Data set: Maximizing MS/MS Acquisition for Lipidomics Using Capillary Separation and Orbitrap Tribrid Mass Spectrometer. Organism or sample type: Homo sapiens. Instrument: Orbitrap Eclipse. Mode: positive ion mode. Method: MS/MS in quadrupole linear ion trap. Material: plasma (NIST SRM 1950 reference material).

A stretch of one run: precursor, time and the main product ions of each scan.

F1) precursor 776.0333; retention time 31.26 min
strong (>30%): 716.986 579.852 564.885 553.906 515.772 514.933 512.030 484.750 469.791 184.064

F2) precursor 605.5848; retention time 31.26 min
strong (>30%): 571.597 347.406 346.371 300.290 299.252 265.280 264.269
medium (5-30%): 588.577 283.276 254.258

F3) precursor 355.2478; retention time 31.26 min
strong (>30%): 285.020 91.005 73.069
medium (5-30%): 277.144 268.989 267.156 249.036 221.176 97.094 56.918

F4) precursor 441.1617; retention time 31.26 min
strong (>30%): 352.171 98.998
medium (5-30%): 381.234 315.136 265.223 199.082 159.088 109.055 97.017 57.030

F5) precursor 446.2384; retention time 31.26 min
strong (>30%): 359.965 358.959 204.150 203.081 99.010
medium (5-30%): 446.236 205.134 167.056 91.015 73.008

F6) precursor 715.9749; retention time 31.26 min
strong (>30%): 605.963 578.996 511.035 468.841 441.880 426.835 384.902
medium (5-30%): 483.895 399.910 356.881

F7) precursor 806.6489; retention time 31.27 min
strong (>30%): 184.096
medium (5-30%): 749.551 625.607 603.611 146.991 86.115
weak (<5%): 185.024

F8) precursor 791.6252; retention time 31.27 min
strong (>30%): 184.997 184.009
medium (5-30%): 774.540 774.232 732.586 186.110 86.111
weak (<5%): 667.672 186.984 162.816

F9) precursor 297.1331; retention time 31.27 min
strong (>30%): 227.042 225.034 57.065
medium (5-30%): 283.061 281.000 225.993 97.102 91.036 71.067 68.969

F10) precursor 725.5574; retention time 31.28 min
strong (>30%): 666.543 542.513
medium (5-30%): 147.000 86.036
weak (<5%): 601.680 543.307 520.616 502.545 362.245 361.433

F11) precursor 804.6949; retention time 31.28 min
strong (>30%): 745.533 621.563 184.022
medium (5-30%): 599.558 551.414 313.259 186.043 185.081 146.920
weak (<5%): 495.251

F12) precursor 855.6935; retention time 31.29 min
strong (>30%): 185.119 184.113
medium (5-30%): 186.113 86.109
weak (<5%): 796.504 672.465 183.777

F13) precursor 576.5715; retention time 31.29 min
strong (>30%): 264.294 236.274
medium (5-30%): 526.290 282.297 254.282 253.187 252.287 95.083 81.079 70.997

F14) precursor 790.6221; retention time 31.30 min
strong (>30%): 183.933
medium (5-30%): 186.105 185.071 86.122
weak (<5%): 731.530

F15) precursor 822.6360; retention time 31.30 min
strong (>30%): 764.685 640.674
medium (5-30%): 184.060 146.991 86.066
weak (<5%): 618.756 600.604 185.058

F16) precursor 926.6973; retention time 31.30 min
strong (>30%): 867.759 743.681 146.923
medium (5-30%): 867.359 721.676 389.365 86.052
weak (<5%): 184.169 109.072 97.126

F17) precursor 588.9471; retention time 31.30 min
strong (>30%): 440.865 356.759 266.269 265.326
medium (5-30%): 482.924 455.788 413.855 398.824 398.481 372.062

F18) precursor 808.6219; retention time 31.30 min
strong (>30%): 183.984
medium (5-30%): 749.625 625.562 146.959 86.122
weak (<5%): 603.609 184.977

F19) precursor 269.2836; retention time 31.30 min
strong (>30%): 99.029 54.929
medium (5-30%): 213.182 97.114 95.066 83.045 81.056 70.988 68.964 57.054

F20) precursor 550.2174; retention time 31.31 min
strong (>30%): 497.295 468.921 426.763 384.972
medium (5-30%): 511.024 441.152 372.154 357.036 240.005 239.045

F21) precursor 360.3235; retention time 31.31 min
strong (>30%): 100.035 99.104
medium (5-30%): 341.188 270.184 177.115 123.065 97.104 81.067 71.030 56.980

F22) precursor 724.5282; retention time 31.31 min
strong (>30%): 600.569 578.521 361.291 146.936
medium (5-30%): 665.685 541.584 364.190 278.254 95.082 88.001

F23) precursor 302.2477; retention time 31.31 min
strong (>30%): 98.995
medium (5-30%): 213.111 163.023 141.103 105.035 93.034 71.009 56.978
weak (<5%): 123.130 97.007

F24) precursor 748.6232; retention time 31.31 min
strong (>30%): 625.545 184.018
medium (5-30%): 603.558 185.107 146.936
weak (<5%): 385.274 340.294 186.133 125.009 95.109

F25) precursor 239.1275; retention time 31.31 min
strong (>30%): 221.053 104.998 91.050 89.036 73.026 56.956
medium (5-30%): 132.972 123.109 83.030 81.027

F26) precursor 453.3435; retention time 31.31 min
strong (>30%): 435.304
medium (5-30%): 210.072 209.188 183.991 123.008 95.007 85.044 81.075 67.019 56.912

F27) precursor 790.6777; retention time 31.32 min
strong (>30%): 184.083
medium (5-30%): 790.687 731.601 186.044 185.067
weak (<5%): 86.075

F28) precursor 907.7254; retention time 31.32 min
strong (>30%): 185.105 184.030
medium (5-30%): 186.068 86.087
weak (<5%): 124.955 104.067

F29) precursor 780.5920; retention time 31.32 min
strong (>30%): 721.518 597.580 184.062 147.017
medium (5-30%): 575.606 86.065
weak (<5%): 656.716 465.171

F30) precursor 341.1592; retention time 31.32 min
strong (>30%): 99.114 91.074 72.999
medium (5-30%): 325.050 97.041 85.070 81.082 71.064 56.901 54.983

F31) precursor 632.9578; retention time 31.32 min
strong (>30%): 614.557 550.941 523.848 508.853 466.822 439.742 424.796 382.862 354.759 264.233

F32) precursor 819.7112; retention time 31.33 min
strong (>30%): 184.011
medium (5-30%): 819.707 760.542 636.626 186.007 185.123
weak (<5%): 186.961 124.954 86.079

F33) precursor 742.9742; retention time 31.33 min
strong (>30%): 184.015
medium (5-30%): 619.814 537.875 510.927 468.677 467.957 453.757 426.766 86.090
weak (<5%): 495.873

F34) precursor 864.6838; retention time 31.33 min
strong (>30%): 184.032
medium (5-30%): 807.629 780.787 721.452 597.490 185.023 147.060
weak (<5%): 806.790 682.613 104.029

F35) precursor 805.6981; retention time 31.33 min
strong (>30%): 746.529 622.515 184.031
medium (5-30%): 745.570 622.146 621.437 600.647 186.035 185.031 146.894

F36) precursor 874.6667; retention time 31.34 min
strong (>30%): 815.652 691.661 184.042
medium (5-30%): 806.701 669.644 314.346 146.968 86.085
weak (<5%): 816.096 601.544

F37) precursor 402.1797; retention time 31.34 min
strong (>30%): 296.121 240.143 239.030 225.949 225.051 222.043 221.042 100.029
medium (5-30%): 314.078 148.962

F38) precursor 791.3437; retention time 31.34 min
strong (>30%): 183.999
medium (5-30%): 775.460 733.516 315.291 314.342 264.210 262.213
weak (<5%): 612.681 493.376 184.992

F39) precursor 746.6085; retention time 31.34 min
strong (>30%): 184.029
medium (5-30%): 623.580 185.051
weak (<5%): 606.622 601.559 287.300 286.243 146.937 86.112

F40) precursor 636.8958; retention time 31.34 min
strong (>30%): 601.443 512.866 485.065 470.818 443.078 429.071 400.655 356.703 339.396 337.080

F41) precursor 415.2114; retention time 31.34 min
strong (>30%): 119.108
medium (5-30%): 345.858 135.022
weak (<5%): 346.268 216.034 202.224 129.059 110.992 72.897 71.052

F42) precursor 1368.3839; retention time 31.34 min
strong (>30%): 359.040 355.060 298.994 284.965
medium (5-30%): 616.065 587.907 429.150 224.925 167.163 148.953

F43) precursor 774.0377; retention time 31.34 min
strong (>30%): 184.097
medium (5-30%): 631.713 576.173 507.876 368.898 240.148 239.115 225.069 185.053 86.107

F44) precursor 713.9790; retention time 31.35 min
strong (>30%): 577.949 541.912 513.914 510.248 509.856 482.944 468.057 425.791 398.775 383.718

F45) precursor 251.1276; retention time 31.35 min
strong (>30%): 149.023 59.032
medium (5-30%): 233.096 191.063 153.027 120.023 98.947 95.042 56.957
weak (<5%): 83.029

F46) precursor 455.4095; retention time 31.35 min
strong (>30%): 437.414 333.161 231.206 213.145 167.073 149.110 70.979 56.974
medium (5-30%): 271.253 111.012

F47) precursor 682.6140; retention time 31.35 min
strong (>30%): 626.489 385.293
medium (5-30%): 665.495 609.463 570.370 569.528 553.328 497.249 161.142 135.059

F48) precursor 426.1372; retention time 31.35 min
strong (>30%): 355.779 271.070 228.981
medium (5-30%): 384.032 369.687 349.190 230.902 123.059 101.022 70.927

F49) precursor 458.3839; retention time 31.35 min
strong (>30%): 308.218 203.113 181.009 127.068
medium (5-30%): 402.140 199.066 185.025 153.078 109.038 71.064

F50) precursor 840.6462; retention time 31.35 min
strong (>30%): 184.085
medium (5-30%): 781.602 657.646 656.639 185.057 86.082
weak (<5%): 780.679 423.371 146.955 124.985

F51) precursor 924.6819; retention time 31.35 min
strong (>30%): 865.658 741.694
medium (5-30%): 719.710 657.024 306.998 305.902 146.987 104.094 86.076
weak (<5%): 866.294

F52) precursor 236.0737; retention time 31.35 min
strong (>30%): 219.063 180.071 140.973 95.010 57.032
medium (5-30%): 133.087 105.101 104.088 57.976 56.012

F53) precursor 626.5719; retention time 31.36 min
strong (>30%): 626.581
medium (5-30%): 591.588 353.182 339.214 327.329 295.106 241.033 239.016
weak (<5%): 297.049 227.068

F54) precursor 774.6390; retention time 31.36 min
strong (>30%): 592.549 315.316 314.345 184.057
medium (5-30%): 716.570 570.585 185.029 147.040 86.084
weak (<5%): 651.604

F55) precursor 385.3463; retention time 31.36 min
strong (>30%): 239.035 224.994 221.113
medium (5-30%): 298.953 295.091 227.034 166.990 149.009 91.073 72.932

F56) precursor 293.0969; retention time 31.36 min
strong (>30%): 123.057 101.027
medium (5-30%): 257.218 197.099 149.024 135.059 95.048 83.056 71.096 56.982

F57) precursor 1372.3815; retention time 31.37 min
strong (>30%): 1189.570 358.944 355.066 300.048 285.020
medium (5-30%): 910.129 359.928 356.924 299.078 286.926

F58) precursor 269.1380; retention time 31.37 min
strong (>30%): 99.974 99.054 56.973 54.907
medium (5-30%): 227.939 158.091 85.014 70.981 68.912 55.973

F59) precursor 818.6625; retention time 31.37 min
strong (>30%): 184.139
medium (5-30%): 760.626 636.598 186.120 185.068 86.091
weak (<5%): 187.060

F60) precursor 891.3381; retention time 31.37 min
strong (>30%): 806.813 623.465 314.266
medium (5-30%): 873.698 823.889 747.372 305.917 184.040 146.959 104.089

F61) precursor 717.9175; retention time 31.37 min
strong (>30%): 580.953 512.796 428.888 386.853 183.991
medium (5-30%): 608.130 565.845 513.233 495.916 470.780

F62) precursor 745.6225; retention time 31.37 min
strong (>30%): 184.033
medium (5-30%): 621.560 604.560 586.541 185.068
weak (<5%): 146.969 86.104

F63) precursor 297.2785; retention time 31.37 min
strong (>30%): 227.049 225.083 81.056 55.017
medium (5-30%): 283.082 281.154 226.138 91.013 68.985 56.974

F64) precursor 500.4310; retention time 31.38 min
strong (>30%): 74.011
medium (5-30%): 444.324 203.007 102.138
weak (<5%): 447.359 293.909 185.143 174.055 83.075 55.922

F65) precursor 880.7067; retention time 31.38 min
strong (>30%): 184.103
medium (5-30%): 186.111 185.088 86.080
weak (<5%): 803.519 603.516 305.715

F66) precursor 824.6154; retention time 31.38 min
strong (>30%): 765.657 641.668 184.059
medium (5-30%): 764.644 640.635 146.958 86.085

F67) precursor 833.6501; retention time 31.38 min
strong (>30%): 184.104
medium (5-30%): 775.583 651.572 86.070
weak (<5%): 146.995 125.064

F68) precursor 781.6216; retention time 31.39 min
strong (>30%): 722.520 598.573 184.148 146.919
medium (5-30%): 597.440 576.492 185.090 86.052
weak (<5%): 597.911 575.575

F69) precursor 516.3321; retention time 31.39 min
strong (>30%): 355.371 102.130
medium (5-30%): 460.295 415.398 327.053 127.142 119.067 88.066 85.088 56.913

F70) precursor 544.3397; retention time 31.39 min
strong (>30%): 184.017
medium (5-30%): 526.465 485.260 383.144 355.225 102.137 86.090
weak (<5%): 442.330 143.026 85.064

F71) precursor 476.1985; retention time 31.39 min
strong (>30%): 372.175 302.058 300.912 300.019 298.072 240.036 167.062 151.067 142.035
medium (5-30%): 148.985

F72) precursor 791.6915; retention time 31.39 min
strong (>30%): 184.123
medium (5-30%): 791.697 774.339 732.497 314.236 186.033 185.044 86.071
weak (<5%): 667.624 124.994

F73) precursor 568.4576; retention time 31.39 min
strong (>30%): 368.372
medium (5-30%): 550.553 515.412 394.363 311.087 184.053 123.151 104.026
weak (<5%): 533.479 202.114

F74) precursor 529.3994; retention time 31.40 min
strong (>30%): 184.061 104.112
medium (5-30%): 511.486 102.099
weak (<5%): 452.208 258.069 86.078

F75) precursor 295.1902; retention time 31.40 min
strong (>30%): 225.034
medium (5-30%): 227.052 91.095 72.976 56.958
weak (<5%): 277.202 249.168 221.160 161.043 123.134

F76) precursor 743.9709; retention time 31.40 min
strong (>30%): 620.804 538.914 511.820 496.851 454.792 427.747 412.857 184.085
medium (5-30%): 469.795 185.087

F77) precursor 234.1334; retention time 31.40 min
strong (>30%): 217.100 173.117 155.032 111.024
medium (5-30%): 199.000 129.061 101.052 89.088 83.032 54.905

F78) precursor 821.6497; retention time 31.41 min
strong (>30%): 762.646 638.607 184.014
medium (5-30%): 185.058 146.905
weak (<5%): 616.851

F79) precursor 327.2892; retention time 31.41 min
strong (>30%): 233.032 98.947 57.006
medium (5-30%): 309.207 251.030 174.947 153.024 95.066 81.046 71.033

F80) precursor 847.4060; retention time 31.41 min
strong (>30%): 370.359 184.130
medium (5-30%): 788.494 664.745 664.430 570.552 287.207 225.129 185.126 74.041

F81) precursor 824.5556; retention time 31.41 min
strong (>30%): 765.668 641.669 184.061
medium (5-30%): 640.657 86.062
weak (<5%): 764.600 146.947

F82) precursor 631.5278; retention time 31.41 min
strong (>30%): 265.233 264.264 263.246 262.275
medium (5-30%): 613.664 283.312 282.241 281.206 280.298 251.174

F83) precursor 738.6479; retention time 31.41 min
strong (>30%): 552.572 468.275 467.355 183.971
medium (5-30%): 600.562 536.873 509.968 186.087 185.055 109.090

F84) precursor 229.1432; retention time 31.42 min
strong (>30%): 100.044 69.013 54.910
medium (5-30%): 114.997 114.115 109.035 108.007 95.071 88.116 83.102

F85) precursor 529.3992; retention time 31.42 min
strong (>30%): 183.985 104.087
medium (5-30%): 512.484 369.283 185.055 105.128 102.097 86.041
weak (<5%): 477.105 347.417

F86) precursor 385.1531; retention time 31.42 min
strong (>30%): 226.976 224.977
medium (5-30%): 299.153 297.100 241.156 226.086 223.008 221.151 167.017 91.036

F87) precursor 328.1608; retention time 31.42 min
strong (>30%): 239.095 225.033 221.054
medium (5-30%): 250.993 232.985 98.974 95.095 91.113 73.019 56.972

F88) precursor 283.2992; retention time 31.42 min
strong (>30%): 142.046 88.052
medium (5-30%): 54.934
weak (<5%): 56.949

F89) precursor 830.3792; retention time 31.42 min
strong (>30%): 647.579 370.338 184.100
medium (5-30%): 771.578 185.107 146.906 86.056
weak (<5%): 625.581 339.274 186.022

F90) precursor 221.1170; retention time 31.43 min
strong (>30%): 92.036 91.071 73.999 72.998
medium (5-30%): 194.201 180.057 166.071 138.035 87.001 56.992

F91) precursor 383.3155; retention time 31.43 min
strong (>30%): 327.072
medium (5-30%): 95.036 85.072 83.081 81.099 71.067 56.993
weak (<5%): 123.083 109.127 69.093

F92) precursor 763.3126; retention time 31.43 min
strong (>30%): 185.065 184.081
medium (5-30%): 286.276 186.094
weak (<5%): 746.372 639.535 86.054

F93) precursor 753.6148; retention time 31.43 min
strong (>30%): 184.108
medium (5-30%): 570.618 186.060 185.011

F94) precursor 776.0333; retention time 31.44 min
strong (>30%): 716.027 542.964 514.884 510.859 468.749 426.839 384.827 316.239 315.303 184.049

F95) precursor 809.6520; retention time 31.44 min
strong (>30%): 750.630 626.607 184.104
medium (5-30%): 185.016 147.026 86.091
weak (<5%): 625.607 604.643 124.944

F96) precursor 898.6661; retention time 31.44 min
strong (>30%): 839.670 715.687 146.983
medium (5-30%): 86.050
weak (<5%): 693.645 389.373 97.085 95.083 81.082

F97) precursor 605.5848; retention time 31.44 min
strong (>30%): 570.623 346.370 299.236
medium (5-30%): 587.554 265.259 264.269 109.077 95.036 85.102 81.061

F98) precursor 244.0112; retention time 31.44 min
strong (>30%): 83.065 54.960
medium (5-30%): 226.062 215.871 198.132 188.005 160.002 141.070 103.084 73.022

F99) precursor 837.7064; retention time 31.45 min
strong (>30%): 778.676 654.690 184.104
medium (5-30%): 185.057 146.961 86.084
weak (<5%): 653.598

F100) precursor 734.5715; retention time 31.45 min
strong (>30%): 184.061
medium (5-30%): 612.656 607.395 551.345 495.319 427.186 359.200 185.960 184.985
weak (<5%): 86.069

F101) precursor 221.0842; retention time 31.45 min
strong (>30%): 148.965
medium (5-30%): 209.012 177.035 121.064 93.051 91.056 74.946 72.988 57.005
weak (<5%): 107.130

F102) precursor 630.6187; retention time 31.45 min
strong (>30%): 265.250 264.242 263.178 262.194
medium (5-30%): 613.653 283.239 281.338 280.293 252.210 250.200

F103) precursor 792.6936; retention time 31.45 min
strong (>30%): 264.241 262.212 184.087
medium (5-30%): 630.702 614.661 612.653 282.308 280.241 250.317 185.034

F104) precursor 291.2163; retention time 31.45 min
strong (>30%): 123.008 120.997 109.138 105.142 81.095 58.932 56.972
medium (5-30%): 273.063 231.101 83.043

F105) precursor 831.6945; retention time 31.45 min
strong (>30%): 648.607 184.113
medium (5-30%): 831.700 772.640 185.005 147.005 86.070
weak (<5%): 771.607 647.533 186.067

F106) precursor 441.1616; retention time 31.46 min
strong (>30%): 352.052 98.994
medium (5-30%): 385.172 381.239 315.190 159.045
weak (<5%): 356.666 265.198 181.038 95.046

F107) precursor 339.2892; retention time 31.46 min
strong (>30%): 135.131 121.136 111.115 109.066 97.114 83.038 81.023 70.968 69.051 56.903

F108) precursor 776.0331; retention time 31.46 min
strong (>30%): 717.072 606.972 580.001 543.941 515.739 511.992 469.930 428.025 184.066
medium (5-30%): 484.910

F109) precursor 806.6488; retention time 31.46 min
strong (>30%): 184.045
medium (5-30%): 806.649 747.559 623.580 86.113
weak (<5%): 601.571 146.966

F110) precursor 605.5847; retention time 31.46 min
strong (>30%): 571.587 347.351 346.224 300.289 299.194
medium (5-30%): 588.674 265.275 264.070 123.121 95.028

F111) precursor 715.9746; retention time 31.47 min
strong (>30%): 606.047 578.957 542.927 514.814 510.975 483.828 468.879 441.782 426.883 384.687

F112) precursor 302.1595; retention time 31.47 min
strong (>30%): 99.046
medium (5-30%): 213.152 202.098 141.008 102.088 54.892
weak (<5%): 284.190 163.067 85.084 56.953

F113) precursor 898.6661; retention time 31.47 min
strong (>30%): 841.717 717.686 184.037
medium (5-30%): 840.848 716.744 695.617 147.025 86.048
weak (<5%): 109.000 83.042

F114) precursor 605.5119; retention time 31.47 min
strong (>30%): 570.583 346.340 299.252
medium (5-30%): 265.213 264.309 109.054 95.087 83.078 81.100 71.071

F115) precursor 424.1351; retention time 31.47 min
strong (>30%): 99.024
medium (5-30%): 424.134 353.783 352.125 239.153 57.058
weak (<5%): 406.408 299.145 261.329 123.094

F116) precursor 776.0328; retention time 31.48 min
strong (>30%): 717.933 608.034 544.897 516.807 512.809 485.961 470.908 443.879 428.808 183.931

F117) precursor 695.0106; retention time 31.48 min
strong (>30%): 587.021 555.025 527.898 513.071 512.765 470.928 428.766
medium (5-30%): 637.224 485.729 386.782

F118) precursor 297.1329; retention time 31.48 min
strong (>30%): 227.009 225.022 56.991
medium (5-30%): 282.854 229.033 90.930 83.093 73.014 69.002 54.970
